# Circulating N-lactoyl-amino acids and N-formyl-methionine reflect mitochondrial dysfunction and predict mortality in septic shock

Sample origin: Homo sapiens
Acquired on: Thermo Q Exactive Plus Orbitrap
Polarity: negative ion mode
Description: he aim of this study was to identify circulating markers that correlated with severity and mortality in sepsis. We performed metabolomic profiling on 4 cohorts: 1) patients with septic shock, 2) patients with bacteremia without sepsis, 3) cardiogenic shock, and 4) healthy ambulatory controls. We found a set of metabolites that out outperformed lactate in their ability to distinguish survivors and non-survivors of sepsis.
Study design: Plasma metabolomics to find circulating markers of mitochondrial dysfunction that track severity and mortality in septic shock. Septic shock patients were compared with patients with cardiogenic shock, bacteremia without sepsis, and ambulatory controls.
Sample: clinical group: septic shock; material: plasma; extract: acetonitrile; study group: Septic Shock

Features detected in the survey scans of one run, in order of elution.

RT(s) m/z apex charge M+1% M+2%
522 220.945 5.8e4 - - -
525 262.955 7.2e4 - - -
530 191.011 7.2e4 - - -
534 205.035 4.7e4 - - -
536 190.934 3.8e4 - - -
538 78.959 5.1e5 - - -
538 193.024 1.4e5 - - -
538 300.005 4.3e4 - - -
539 344.013 6.1e4 - - -
542 343.004 8.1e4 - - -
542 508.001 7.9e4 - - -
542 567.939 3.3e4 - - -
543 425.999 1.5e5 1 16 -
543 343.974 8.0e4 - - -
543 485.936 6.1e4 - - -
543 688.997 4.3e4 - - -
543 590.005 3.1e4 - - -
544 111.009 7.1e5 - - -
544 463.954 1.1e5 1 18 -
545 465.991 4.5e4 - - -
545 583.913 3.5e4 - - -
545 543.968 3.5e4 - - -
545 710.980 3.3e4 1 41 -
547 209.030 6.4e4 - - -
548 118.952 4.6e4 - - -
549 192.023 7.1e5 - - -
549 190.931 4.5e4 - - -
549 112.012 4.2e4 - - -
551 342.000 6.6e5 - - -
551 294.994 8.4e4 - - -
552 273.891 5.9e4 - - -
553 461.965 6.9e4 - - -
553 90.028 4.4e4 - - -
553 344.207 3.0e4 - - -
555 191.029 7.2e4 - - -
555 191.027 6.5e4 - - -
556 190.036 1.4e5 - - -
556 191.011 8.1e4 - - -
557 200.987 1.4e5 - - -
557 200.955 4.1e4 - - -
558 191.012 6.1e4 - - -
558 191.108 4.6e4 - - -
570 190.933 4.0e4 - - -
575 191.108 4.4e4 - - -
579 91.030 1.8e5 - - -
581 260.976 1.8e5 - - -
581 191.012 5.0e4 - - -
583 190.933 3.0e4 - - -
607 345.015 5.5e4 - - -
614 118.918 4.5e4 - - -
624 298.932 9.1e4 - - -
627 380.935 4.6e4 - - -
632 344.959 3.2e4 - - -
633 122.025 1.0e5 - - -
633 305.023 9.6e4 - - -
635 282.958 1.7e5 - - -
643 91.030 1.5e5 - - -
643 364.961 7.3e4 - - -
647 122.025 8.9e4 - - -
648 247.990 6.2e4 - - -
651 91.030 1.3e5 - - -
652 360.935 3.3e4 - - -
658 223.020 1.5e5 - - -
661 278.932 4.5e4 - - -
662 191.011 3.1e4 - - -
672 122.025 1.0e5 - - -
673 178.973 4.7e5 1 3 -
674 256.950 4.9e4 - - -
674 387.027 3.9e4 - - -
690 191.011 3.9e4 - - -
692 91.030 1.3e5 - - -
694 216.929 9.1e4 - - -
695 198.918 3.0e4 - - -
699 176.936 3.7e4 - - -
701 194.947 7.5e4 - - -
701 246.950 4.5e4 - - -
702 77.016 4.3e4 - - -
705 191.013 4.4e4 - - -
706 191.012 4.7e4 - - -
710 174.947 3.1e5 - - -
711 314.906 3.1e4 - - -
715 156.991 5.0e5 - - -
715 91.030 1.2e5 - - -
722 191.011 4.6e4 - - -
730 91.030 1.1e5 - - -
732 191.108 3.2e4 - - -
746 191.012 5.4e4 - - -
750 91.030 1.0e5 - - -
752 191.013 4.5e4 - - -
754 191.107 3.3e4 - - -
755 191.012 5.1e4 - - -
760 91.030 1.0e5 - - -
760 234.914 6.5e4 - - -
783 116.973 3.4e4 - - -
793 116.972 3.5e4 - - -
800 116.972 3.0e4 - - -
804 91.030 1.1e5 - - -
808 252.925 9.6e4 - - -
808 116.972 3.4e4 - - -
810 191.012 4.0e4 - - -
812 273.891 1.3e5 - - -
812 91.030 1.2e5 - - -
812 312.891 3.1e4 - - -
813 143.916 1.6e5 - - -
816 351.870 3.0e4 - - -
821 99.926 7.8e4 - - -
822 196.904 1.8e5 - - -
824 194.897 3.0e4 - - -
825 196.910 5.8e4 - - -
825 255.881 5.6e4 - - -
829 91.030 1.2e5 - - -
829 350.861 1.2e5 - - -
831 428.838 2.9e4 - - -
833 194.916 3.1e4 - - -
834 118.927 7.3e4 - - -
834 274.881 6.2e4 - - -
835 116.973 3.6e4 - - -
835 217.003 3.5e4 - - -
837 195.906 6.7e5 - - -
837 270.889 3.3e4 - - -
838 272.884 6.5e5 - - -
838 117.929 2.9e5 - - -
838 192.912 2.3e5 - - -
838 114.934 1.4e5 - - -
838 273.883 1.3e5 - - -
838 234.976 7.0e4 - - -
838 284.920 4.9e4 - - -
842 199.007 1.1e5 - - -
843 232.979 6.5e5 - - -
843 91.030 1.3e5 - - -
845 232.925 7.1e5 - - -
845 292.946 2.2e5 - - -
845 233.924 1.1e5 1 16 -
845 234.922 7.2e4 - - -
845 233.978 6.6e4 - - -
845 132.020 6.5e4 - - -
845 287.912 5.3e4 - - -
846 173.958 6.0e5 - - -
846 90.010 1.3e5 - - -
846 364.889 4.7e4 - - -
846 157.087 4.2e4 - - -
846 293.945 3.1e4 - - -
847 293.176 3.8e5 1 20 -
847 248.974 1.4e5 - - -
847 467.141 6.1e4 1 23 -
849 176.844 2.9e4 - - -
850 115.040 1.5e5 - - -
850 74.025 6.3e4 - - -
853 265.148 1.1e5 - - -
853 199.171 7.2e4 - - -
853 213.186 3.2e4 - - -
854 311.169 1.5e5 1 20 -
854 227.202 1.1e5 - - -
854 297.153 5.0e4 - - -
854 279.164 3.2e4 - - -
855 325.185 1.6e5 1 18 -
855 339.200 8.0e4 - - -
855 241.218 6.4e4 - - -
855 281.249 6.3e4 - - -
855 116.026 6.1e4 - - -
855 222.968 5.3e4 - - -
855 269.249 4.8e4 - - -
855 128.045 4.0e4 - - -
855 299.260 3.1e4 - - -
856 91.030 3.6e5 - - -
856 118.041 1.3e5 - - -
856 220.971 1.3e5 - - -
856 129.056 1.1e5 - - -
856 352.213 1.0e5 1 18 -
856 130.041 9.3e4 - - -
856 120.057 8.3e4 - - -
856 285.990 8.2e4 - - -
856 144.057 5.9e4 - - -
856 132.057 5.4e4 - - -
856 235.122 5.4e4 - - -
856 221.155 3.2e4 - - -
856 117.046 3.0e4 - - -
858 227.005 4.9e5 - - -
858 304.928 1.2e5 - - -
858 134.047 9.5e4 - - -
858 142.041 6.2e4 - - -
858 391.022 4.2e4 - - -
858 292.192 3.9e4 - - -
858 156.057 3.7e4 - - -
859 87.020 1.2e5 - - -
859 122.025 1.2e5 - - -
860 173.958 6.1e5 - - -
860 244.961 1.0e5 - - -
860 74.025 6.2e4 - - -
862 167.983 8.9e4 - - -
862 168.981 6.6e4 - - -
863 391.289 6.5e4 - - -
863 116.973 6.5e4 - - -
863 135.030 5.7e4 - - -
863 228.005 4.7e4 - - -
864 91.030 3.0e5 - - -
864 313.931 9.7e4 - - -
866 351.013 4.5e4 - - -
866 184.995 3.9e4 - - -
866 189.090 3.3e4 - - -
